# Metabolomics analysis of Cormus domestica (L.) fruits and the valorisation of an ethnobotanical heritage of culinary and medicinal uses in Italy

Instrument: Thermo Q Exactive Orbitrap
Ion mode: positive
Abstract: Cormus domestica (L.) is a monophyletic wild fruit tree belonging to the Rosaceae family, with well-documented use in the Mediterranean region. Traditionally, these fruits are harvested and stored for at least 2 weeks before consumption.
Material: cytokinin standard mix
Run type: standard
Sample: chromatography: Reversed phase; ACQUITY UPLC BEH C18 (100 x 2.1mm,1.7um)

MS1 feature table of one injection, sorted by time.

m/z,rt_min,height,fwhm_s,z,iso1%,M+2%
143.0337,0.75,1.3e6,2,-,-,-
436.3419,0.76,4.3e5,66,-,-,-
153.0546,0.76,3.4e5,6,-,-,-
182.0289,0.78,1.3e6,117,-,-,-
125.9861,0.78,1.0e6,121,-,-,-
143.0337,0.79,1.2e6,2,-,-,-
153.0545,0.79,3.4e5,2,-,-,-
182.9849,0.80,5.5e5,123,-,-,-
149.0232,0.84,4.1e5,32,-,-,-
110.0599,0.84,3.3e5,184,-,-,-
153.0545,0.84,3.3e5,3,-,-,-
143.0337,0.86,1.3e6,3,1,8,-
152.0471,0.88,1.2e6,150,-,-,-
128.9506,0.89,4.9e5,114,-,-,-
143.0337,0.92,1.3e6,2,-,-,-
153.0546,0.94,3.5e5,5,-,-,-
153.0544,0.97,3.1e5,1,-,-,-
114.9714,0.98,4.5e5,110,-,-,-
143.0338,1.03,1.3e6,4,-,-,-
153.0546,1.03,3.1e5,8,-,-,-
143.0337,1.05,1.2e6,2,-,-,-
99.0803,1.06,1.1e6,181,-,-,-
153.0545,1.13,3.3e5,3,-,-,-
143.0338,1.14,1.3e6,6,-,-,-
139.0388,1.14,4.6e5,34,-,-,-
236.1140,1.18,1.2e6,5,1,10,-
143.0337,1.19,1.2e6,2,-,-,-
147.9655,1.21,2.9e5,126,-,-,-
99.0440,1.23,1.8e6,259,-,-,-
143.0337,1.24,1.3e6,3,-,-,-
153.0544,1.26,3.4e5,1,-,-,-
139.0388,1.26,4.7e5,93,-,-,-
163.9649,1.27,7.3e5,182,-,-,-
143.0337,1.29,1.2e6,2,-,-,-
167.9714,1.29,1.1e6,132,-,-,-
149.0232,1.29,4.2e5,10,-,-,-
153.0545,1.29,3.4e5,2,-,-,-
143.0338,1.31,1.2e6,2,-,-,-
153.0543,1.31,3.2e5,2,-,-,-
130.9817,1.35,4.5e5,116,-,-,-
143.0338,1.40,1.3e6,4,-,-,-
123.0552,1.40,1.0e6,475,-,-,-
153.0545,1.46,3.2e5,5,-,-,-
164.0930,1.48,4.8e5,8,-,-,-
143.0338,1.49,1.4e6,6,-,-,-
153.0545,1.51,2.9e5,3,-,-,-
90.9476,1.53,8.6e5,130,-,-,-
108.9582,1.53,4.5e5,120,-,-,-
135.9452,1.53,3.4e5,115,-,-,-
146.9441,1.56,3.0e5,119,-,-,-
153.0545,1.57,3.6e5,4,-,-,-
143.0337,1.61,1.2e6,3,-,-,-
153.0544,1.61,3.4e5,2,-,-,-
143.0337,1.63,1.2e6,2,-,-,-
153.0545,1.64,3.4e5,2,-,-,-
118.9673,1.67,4.4e5,182,-,-,-
153.0545,1.68,3.6e5,4,-,-,-
117.9796,1.68,5.6e5,145,-,-,-
121.9660,1.69,2.0e6,128,-,-,-
123.9643,1.69,7.8e5,130,-,-,-
143.0337,1.71,1.2e6,3,-,-,-
105.0032,1.73,1.0e6,129,-,-,-
143.0337,1.74,1.2e6,4,-,-,-
143.0337,1.81,1.2e6,2,-,-,-
153.0545,1.83,3.2e5,3,-,-,-
143.0337,1.84,1.3e6,2,-,-,-
143.0337,1.88,1.2e6,2,-,-,-
149.0232,1.88,3.9e5,43,-,-,-
153.0545,1.91,3.3e5,11,-,-,-
126.9367,1.92,4.1e5,126,-,-,-
288.9893,1.92,2.9e5,3,-,-,-
143.0337,1.99,1.2e6,5,-,-,-
153.0545,2.07,3.1e5,4,-,-,-
143.0337,2.09,1.2e6,3,-,-,-
227.9381,2.09,4.0e5,134,-,-,-
148.9757,2.10,1.1e6,133,-,-,-
143.0337,2.12,1.2e6,2,-,-,-
143.0337,2.16,1.2e6,4,-,-,-
153.0545,2.19,3.6e5,2,-,-,-
143.0337,2.22,1.1e6,2,-,-,-
153.0545,2.26,3.4e5,5,-,-,-
143.0337,2.31,1.1e6,5,-,-,-
143.0338,2.37,1.2e6,4,-,-,-
143.0337,2.41,1.1e6,2,-,-,-
149.0232,2.42,4.1e5,23,-,-,-
143.0337,2.52,1.2e6,6,-,-,-
156.0420,2.54,6.5e5,141,-,-,-
194.1175,2.68,1.7e6,202,-,-,-
127.0752,2.69,3.9e5,144,-,-,-
148.9757,2.69,8.2e5,14,-,-,-
143.0338,2.70,1.1e6,7,-,-,-
139.0387,2.76,3.1e5,2,-,-,-
143.0337,2.76,1.1e6,3,-,-,-
124.0967,2.76,4.0e5,193,-,-,-
139.0388,2.78,3.3e5,3,-,-,-
125.9861,2.80,9.0e5,4,-,-,-
151.0613,2.80,1.2e6,7,-,-,-
143.0338,2.82,1.1e6,7,-,-,-
191.1038,2.84,6.7e5,4,-,-,-
240.1802,2.85,3.4e5,32,-,-,-
